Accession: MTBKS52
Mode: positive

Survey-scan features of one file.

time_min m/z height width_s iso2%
3.91 159.971 1.2e1 6 -
3.92 209.163 3.2e1 3 -
3.92 385.132 2.8e1 3 -
3.92 669.098 1.2e1 2 -
3.92 1222.326 1.4e1 2 -
3.93 609.151 3.2e1 3 -
3.93 545.045 2.2e1 4 -
3.93 450.121 1.2e1 3 -
3.93 112.961 1.1e1 3 -
3.94 158.008 2.3e1 16 -
3.96 186.962 3.3e1 10 -
3.96 111.984 1.4e1 6 -
3.97 114.974 1.1e1 4 -
3.98 291.180 2.3e1 3 -
3.99 115.970 1.4e1 6 -
4.00 143.963 9.1e0 6 -
4.01 432.001 2.3e1 5 -
4.01 130.012 1.5e1 4 -
4.02 227.171 9.2e0 2 -
4.03 653.818 2.0e1 4 -
4.03 272.117 1.7e1 2 -
4.03 141.963 3.6e1 38 -
4.03 432.283 1.7e1 5 -
4.03 110.019 1.4e1 11 -
4.03 660.808 1.2e1 3 -
4.05 1747.410 3.1e1 3 -
4.05 145.932 1.3e1 5 -
4.05 112.963 8.1e0 3 -
4.06 592.613 4.6e1 3 -
4.06 330.559 3.7e1 4 -
4.06 1748.384 2.4e1 3 -
4.06 901.648 1.0e1 3 -
4.08 728.229 1.9e1 3 -
4.08 434.021 3.2e1 3 -
4.08 478.566 1.8e1 3 -
4.08 115.970 1.0e1 4 -
4.09 112.960 1.2e1 9 -
4.09 1069.164 8.1e0 3 -
4.10 159.967 1.3e1 4 -
4.10 169.981 1.3e1 6 -
4.11 448.108 4.1e1 3 -
4.12 151.044 3.6e1 3 -
4.14 186.962 3.6e1 15 -
4.14 102.023 1.2e1 4 -
4.14 139.030 9.1e0 6 -
4.15 591.611 2.2e1 3 -
4.15 1151.302 1.3e1 3 -
4.15 708.053 1.2e1 4 -
4.15 667.109 1.0e1 3 -
4.16 619.080 4.5e1 5 -
4.16 587.143 4.3e1 6 -
4.16 1182.225 3.9e1 4 -
4.16 603.114 2.0e1 5 -
4.16 1746.387 1.0e1 3 -
4.17 592.118 4.1e1 2 -
4.17 659.092 1.2e1 5 -
4.17 114.972 9.3e0 7 -
4.17 445.122 9.1e0 4 -
4.19 115.971 1.1e1 12 -
4.19 666.104 8.1e0 4 -
4.19 111.024 2.3e1 7 -
4.19 158.011 1.7e1 5 -
4.20 337.068 1.5e1 5 -
4.21 757.228 1.4e1 5 -
4.22 130.011 1.1e1 5 -
4.26 111.987 1.3e1 9 -
4.26 115.966 1.2e1 7 -
4.28 1243.246 4.5e1 2 -
4.28 617.153 3.9e1 3 -
4.28 339.076 1.6e1 4 -
4.28 159.974 1.3e1 5 -
4.29 110.020 1.3e1 11 -
4.29 594.164 1.2e1 5 -
4.29 114.972 8.1e0 4 -
4.30 325.049 1.8e1 3 -
4.30 100.510 1.0e1 4 -
4.30 326.049 8.1e0 3 -
4.31 577.160 1.3e1 6 -
4.32 279.171 2.4e1 2 -
4.33 158.009 2.3e1 6 -
4.34 593.161 1.5e1 9 -
4.36 145.931 1.2e1 5 -
4.36 117.936 8.4e0 8 -
4.37 130.013 1.1e1 6 -
4.38 147.048 2.6e1 4 -
4.38 105.037 2.5e1 3 -
4.38 779.194 2.0e1 3 -
4.38 169.987 1.2e1 6 -
4.38 406.563 1.1e1 2 -
4.39 811.114 4.7e1 4 -
4.39 756.203 3.2e1 4 -
4.39 566.171 2.7e1 3 -
4.39 755.185 2.7e1 3 -
4.39 197.086 2.5e1 2 -
4.39 111.987 1.8e1 13 -
4.40 772.231 1.6e1 4 -
4.41 771.207 2.7e1 3 -
4.41 664.089 2.5e1 5 -
4.41 647.158 3.6e1 3 -
4.41 819.205 3.4e1 3 -
4.41 680.111 2.4e1 3 -
4.41 801.212 2.1e1 4 -
4.42 463.130 4.5e1 3 -
4.42 809.198 2.2e1 3 -
4.42 785.201 1.8e1 3 -
4.44 611.167 2.1e1 11 -
4.45 112.019 2.4e1 5 -
4.47 159.974 9.1e0 5 -
4.48 111.020 4.5e1 18 -
4.48 579.180 2.8e1 6 -
4.48 788.229 2.0e1 3 -
4.48 154.994 1.7e1 4 -
4.48 804.772 9.2e0 2 -
4.49 736.747 1.5e1 4 -
4.51 143.040 8.7e0 4 -
4.51 514.922 8.1e0 4 -
4.52 653.143 3.9e1 3 -
4.52 737.076 1.5e1 4 -
4.54 279.182 4.4e1 2 -
4.54 141.964 3.8e1 21 -
4.54 565.155 2.0e1 8 -
4.55 169.979 1.3e1 4 -
4.55 100.511 1.1e1 8 -
4.56 597.186 1.1e1 8 -
4.56 147.050 1.0e1 3 -
4.56 496.216 8.1e0 4 -
4.56 627.181 8.1e0 4 -
4.57 172.002 1.4e1 2 -
4.58 565.163 1.4e1 5 -
4.58 787.231 2.8e1 4 -
4.58 110.021 1.5e1 12 -
4.60 115.969 1.4e1 12 -
4.61 158.007 2.5e1 27 -
4.61 130.012 1.3e1 10 -
4.61 114.976 1.2e1 9 -
4.62 461.770 1.9e1 3 -
4.62 145.933 1.3e1 5 -
4.63 111.991 1.7e1 6 -
4.63 155.001 1.1e1 3 -
4.63 159.973 1.0e1 4 -
4.63 438.009 8.1e0 3 -
4.63 139.987 1.2e1 6 -
4.63 145.930 1.2e1 6 -
4.63 143.970 9.1e0 5 -
4.65 358.151 4.8e1 2 -
4.65 594.167 2.4e1 3 -
4.65 102.015 1.7e1 13 -
4.68 577.163 3.2e1 8 -
4.68 289.997 2.3e1 4 -
4.71 625.176 1.4e1 4 -
4.74 287.060 1.2e1 4 -
4.74 832.241 9.1e0 4 -
4.75 339.081 4.3e1 3 -
4.77 112.020 2.1e1 6 -
4.77 102.017 1.5e1 7 -
4.78 172.002 1.3e1 7 -
4.79 186.962 4.4e1 47 -
4.79 100.513 1.2e1 7 -
4.80 110.022 1.6e1 11 -
4.82 141.967 3.0e1 2 -
4.82 114.974 1.0e1 7 -
4.83 596.188 1.2e1 6 -
4.84 375.015 4.2e1 3 -
4.84 854.142 3.1e1 4 -
4.84 165.061 1.9e1 2 -
4.84 112.961 1.2e1 7 -
4.85 100.509 1.0e1 7 -
4.85 678.106 2.0e1 4 -
4.85 764.221 1.2e1 4 -
4.85 399.063 9.1e0 3 -
4.86 795.144 4.7e1 4 -
4.86 1565.365 3.0e1 3 -
4.86 805.219 3.0e1 3 -
4.86 414.071 1.8e1 4 -
4.86 783.168 1.5e1 3 -
4.86 428.065 1.5e1 5 -
4.86 799.171 1.2e1 4 -
4.87 793.205 3.7e1 4 -
4.87 797.664 3.0e1 4 -
4.87 812.697 1.7e1 3 -
4.88 770.202 3.2e1 4 -
4.88 111.989 1.6e1 3 -
4.88 870.132 1.1e1 5 -
4.89 413.075 2.3e1 4 -
4.90 159.968 1.3e1 11 -
4.90 595.169 3.6e1 20 -
4.90 347.083 2.9e1 3 -
4.90 169.980 1.4e1 4 -
4.92 158.006 2.5e1 4 -
4.94 515.155 3.6e1 3 -
4.95 624.293 1.0e1 4 -
4.96 131.972 1.0e1 4 -
4.97 130.010 1.5e1 6 -
4.97 115.968 1.5e1 10 -
4.97 139.994 9.6e0 3 -
4.98 141.965 3.5e1 15 -
4.99 111.985 1.9e1 5 -
4.99 596.175 1.5e1 7 -
5.00 110.022 1.4e1 4 -
5.01 145.933 1.4e1 7 -
5.02 438.115 2.5e1 3 -
5.04 169.982 1.7e1 11 -
5.04 565.165 1.3e1 4 -
5.04 258.899 9.1e0 8 -
5.04 139.991 8.7e0 6 -
5.04 241.894 8.1e0 5 -
5.05 701.181 2.0e1 4 -
5.05 182.972 1.3e1 3 -
5.06 655.190 2.2e1 3 -
5.08 110.019 1.4e1 6 -
5.08 114.970 1.2e1 6 -
5.09 112.954 1.3e1 5 -
5.11 626.182 3.6e1 5 -
5.12 317.037 3.5e1 4 -
5.12 130.013 1.2e1 4 -
5.12 552.281 1.1e1 3 -
5.12 177.058 1.0e1 2 -
5.12 595.179 4.6e1 4 -
5.14 569.200 1.9e1 3 -
5.14 191.146 1.3e1 3 -
5.15 158.007 2.5e1 17 -
5.16 801.237 4.3e1 5 -
5.16 100.510 1.2e1 10 -
5.17 141.966 3.7e1 5 -
5.17 336.192 1.4e1 5 -
5.18 773.229 2.0e1 3 -
5.18 117.939 1.2e1 12 -
5.19 283.155 9.2e0 3 -
5.20 110.023 1.2e1 7 -
5.20 145.936 1.1e1 9 -
5.20 154.998 9.1e0 6 -
5.21 186.964 3.5e1 4 -
5.23 191.146 1.7e1 2 -
5.23 102.013 8.3e0 3 -
5.23 158.005 2.3e1 5 -
5.23 209.161 2.1e1 3 -
5.25 105.039 1.3e1 3 -
5.25 123.049 9.1e0 4 -
5.27 258.893 8.1e0 3 -
5.28 522.256 1.3e1 4 -
5.29 631.115 1.0e1 4 -
5.30 546.051 2.7e1 4 -
5.30 115.966 1.3e1 7 -
5.30 759.192 8.1e0 4 -
5.31 1008.214 2.0e1 3 -
5.31 771.209 9.1e0 4 -
5.34 171.999 1.4e1 15 -
5.34 156.976 1.1e1 4 -
5.34 158.010 2.6e1 4 -
5.34 112.964 1.4e1 3 -
5.35 141.967 3.3e1 4 -
5.35 845.231 3.2e1 4 -
5.35 191.146 2.4e1 3 -
5.35 133.107 2.3e1 4 -
5.36 137.102 8.1e0 2 -
5.37 186.964 4.1e1 4 -
5.40 156.971 1.8e1 4 -
5.41 115.969 2.0e1 6 -
5.42 141.963 3.3e1 7 -
5.42 100.511 1.5e1 4 -
5.42 143.961 1.1e1 4 -
5.42 236.943 9.1e0 6 -
5.43 171.998 1.7e1 3 -
5.44 158.007 2.7e1 17 -
5.44 112.963 1.1e1 8 -
5.45 169.981 1.5e1 11 -
5.46 143.969 9.1e0 4 -
5.46 149.956 9.1e0 6 -
5.47 117.942 1.0e1 2 -
5.49 241.893 8.1e0 4 -
5.51 102.017 1.0e1 6 -
5.51 745.201 2.8e1 3 -
5.51 172.000 1.1e1 5 -
5.53 515.167 3.0e1 4 -
5.54 112.957 1.3e1 5 -
5.54 491.135 9.1e0 3 -
5.54 184.991 9.1e0 6 -
5.54 149.961 9.1e0 4 -
5.55 236.947 8.1e0 5 -
5.56 111.523 1.0e1 6 -
5.58 156.971 1.2e1 3 -
5.59 141.964 3.0e1 7 -
5.61 114.975 1.1e1 16 -
5.62 111.986 2.2e1 13 -
5.62 130.014 1.1e1 13 -
5.63 141.962 3.1e1 4 -
5.63 719.228 2.8e1 4 -
5.66 112.964 1.8e1 7 -
5.67 141.004 8.1e0 3 -
5.69 156.975 1.3e1 6 -
5.69 139.996 1.2e1 3 -
5.70 159.972 2.3e1 4 -
5.70 419.157 1.4e1 2 -
5.70 145.934 1.4e1 3 -
5.71 741.222 4.1e1 4 -
5.71 111.989 2.1e1 4 -
5.71 742.213 1.5e1 4 -
5.71 659.162 1.3e1 3 -
5.71 114.974 9.1e0 6 -
5.72 154.996 1.4e1 3 -
5.73 159.966 1.6e1 7 -
5.73 285.183 1.5e1 6 -
5.73 110.021 2.2e1 7 -
5.73 773.262 1.1e1 4 -
5.73 680.197 9.4e0 3 -
5.74 112.019 2.7e1 6 -
5.75 772.238 2.7e1 3 -
5.76 213.151 1.6e1 4 -
5.76 171.996 1.2e1 11 -
5.77 331.091 1.4e1 3 -
5.78 186.961 3.6e1 7 -
5.78 145.937 1.4e1 3 -
5.78 199.998 9.1e0 3 -
5.79 112.958 1.7e1 8 -
5.79 497.203 9.1e0 3 -
5.81 579.153 3.0e1 3 -
5.82 579.142 3.1e1 7 -
5.83 557.178 4.5e1 2 -
5.83 468.249 3.1e1 3 -
5.84 469.230 8.9e0 4 -
5.84 159.968 1.6e1 3 -
5.85 141.965 4.0e1 16 -
5.85 102.014 1.0e1 11 -
5.86 115.968 1.5e1 12 -
5.87 117.937 8.1e0 8 -
5.88 454.261 1.8e1 4 -
5.88 130.014 1.2e1 7 -
5.89 117.965 9.1e0 4 -
5.89 121.031 1.1e1 5 -
5.92 139.043 1.9e1 5 -
5.95 158.008 2.7e1 23 -
5.99 117.937 1.1e1 4 -
6.01 111.988 3.0e1 22 -
6.01 156.970 1.4e1 5 -
6.01 114.976 1.0e1 7 -
6.02 100.511 1.5e1 13 -
6.02 241.893 1.0e1 4 -
6.03 631.173 1.1e1 5 -
6.04 102.012 1.0e1 8 -
6.05 143.966 1.1e1 4 -
6.05 469.120 1.0e1 4 -
6.06 659.210 2.4e1 6 -
6.06 112.961 1.2e1 5 -
6.07 660.203 1.3e1 4 -
6.08 775.227 1.1e1 4 -
6.09 115.967 2.4e1 6 -
6.11 156.977 1.2e1 3 -
6.11 114.976 1.2e1 7 -
6.12 629.134 2.1e1 3 -
6.13 690.217 1.6e1 8 -
6.13 211.140 1.1e1 5 -
6.14 570.346 1.3e1 6 -
6.15 115.972 1.6e1 5 -
6.15 117.943 1.6e1 8 -
6.15 171.995 1.4e1 4 -
6.15 126.961 8.1e0 8 -
6.16 141.963 3.3e1 7 -
6.18 143.967 1.1e1 4 -
6.20 159.968 1.5e1 5 -
6.21 643.186 9.1e0 3 -
6.22 154.997 1.4e1 14 -
6.22 557.173 1.0e1 3 -
6.27 689.209 2.1e1 8 -
6.27 169.982 1.8e1 10 -
6.28 689.225 2.0e1 6 -
6.28 169.978 1.7e1 4 -
6.28 100.513 1.1e1 5 -
6.28 102.019 1.0e1 5 -
6.28 241.889 1.0e1 2 -
6.30 287.063 2.7e1 3 -
6.30 145.935 1.5e1 6 -
6.30 156.975 1.4e1 4 -
6.31 179.152 2.1e1 5 -
6.31 303.898 1.0e1 7 -
6.33 430.133 2.9e1 4 -
6.37 158.010 2.6e1 9 -
6.37 669.192 1.8e1 5 -
6.37 797.267 1.6e1 5 -
6.38 130.014 1.2e1 8 -
6.38 131.965 8.1e0 2 -
6.38 112.965 1.7e1 9 -
6.39 172.000 1.5e1 6 -
6.40 177.060 8.1e0 6 -
6.41 796.273 2.9e1 5 -
6.42 111.986 2.4e1 7 -
6.43 801.238 1.7e1 5 -
6.43 100.513 1.4e1 6 -
6.49 139.992 1.2e1 7 -
6.52 241.892 1.1e1 5 -
6.54 111.988 2.5e1 22 -
6.54 139.989 1.3e1 4 -
6.55 154.997 1.4e1 7 -
6.55 114.979 1.3e1 3 -
6.55 117.938 8.1e0 3 -
6.56 171.998 1.7e1 11 -
6.56 102.013 1.5e1 13 -
6.57 159.968 1.8e1 3 -
6.57 241.892 1.1e1 5 -
6.60 143.963 1.3e1 5 -
6.60 149.960 1.0e1 3 -
